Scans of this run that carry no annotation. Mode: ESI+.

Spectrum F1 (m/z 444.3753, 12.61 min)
59.0637 480
185.1158 82
195.0387 48
217.0186 28
250.1769 224
315.1918 24
325.3269 25
347.3130 48
362.1895 85
383.9811 20
384.1761 34
384.2148 257
427.3158 146
427.3695 121
427.4032 29
444.3791 999

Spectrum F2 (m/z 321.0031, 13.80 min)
149.0227 48
238.9998 999
239.0880 158
242.9720 64
260.9857 90
286.1650 69
303.1044 58
321.0019 340

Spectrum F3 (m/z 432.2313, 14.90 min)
107.0864 41
116.9686 59
119.0861 456
135.0805 220
195.0359 216
196.0395 139
237.0829 204
238.0863 318
281.1388 99
415.2108 999

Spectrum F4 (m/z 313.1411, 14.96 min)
59.0625 65
91.0553 781
105.0291 114
149.0228 999
187.0296 78
205.0857 178
226.9909 82
239.0697 54
269.0349 183
296.1915 75

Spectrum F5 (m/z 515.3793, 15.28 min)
59.0630 141
100.1130 49
116.9680 60
195.0356 275
217.0168 138
237.0811 365
238.9996 400
321.2031 32
321.2426 140
437.2238 37
454.9713 38
455.0093 724
455.0768 38
455.1418 67
455.2258 162
457.1064 124
498.4590 105
515.3831 999

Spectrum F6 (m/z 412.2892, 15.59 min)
87.0453 44
175.1319 44
195.0364 72
217.0177 938
218.0205 999
232.9820 158
250.9943 47
293.0029 150
310.9760 92
352.0407 120
371.1593 63
395.2633 296

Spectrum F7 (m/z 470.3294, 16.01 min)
59.0516 53
87.0460 84
117.0929 44
175.1307 46
203.1295 23
217.0190 78
233.1750 53
261.1770 46
276.0438 27
388.2154 24
407.2184 218
453.3062 538
470.3310 999

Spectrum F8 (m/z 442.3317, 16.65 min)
59.0518 93
117.0910 92
175.1310 122
233.1735 57
357.1519 60
360.3224 44
382.1893 96
384.2328 76
384.3158 37
425.3102 780
442.3333 999

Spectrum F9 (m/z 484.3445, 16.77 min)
101.0606 170
195.0352 25
217.1429 48
275.1891 15
422.1800 148
424.1671 37
424.1987 59
467.3192 358
484.3471 999

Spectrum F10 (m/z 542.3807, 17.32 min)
59.0636 11
101.0610 165
195.0372 41
217.1472 36
225.0068 60
235.0283 11
253.0350 33
422.1734 11
422.1957 14
438.1781 22
495.2958 23
495.3171 16
507.3319 212
507.3533 16
525.3613 200
525.4957 72
542.3839 999

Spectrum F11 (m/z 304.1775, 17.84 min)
69.0345 62
113.0603 999
159.0336 46
262.9818 57
287.1460 211
304.1768 310

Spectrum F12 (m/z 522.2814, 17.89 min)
116.9756 17
145.0514 26
195.0372 115
196.0418 52
233.1936 24
262.8904 17
308.2234 37
326.2287 91
504.2779 309
522.2842 999

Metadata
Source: Homo sapiens
Time: 3 months
Method: positive mode
Clinical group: no significant arthralgia, stayed on therapy
Treatment: aromatase inhibitor therapy
Material: serum
Data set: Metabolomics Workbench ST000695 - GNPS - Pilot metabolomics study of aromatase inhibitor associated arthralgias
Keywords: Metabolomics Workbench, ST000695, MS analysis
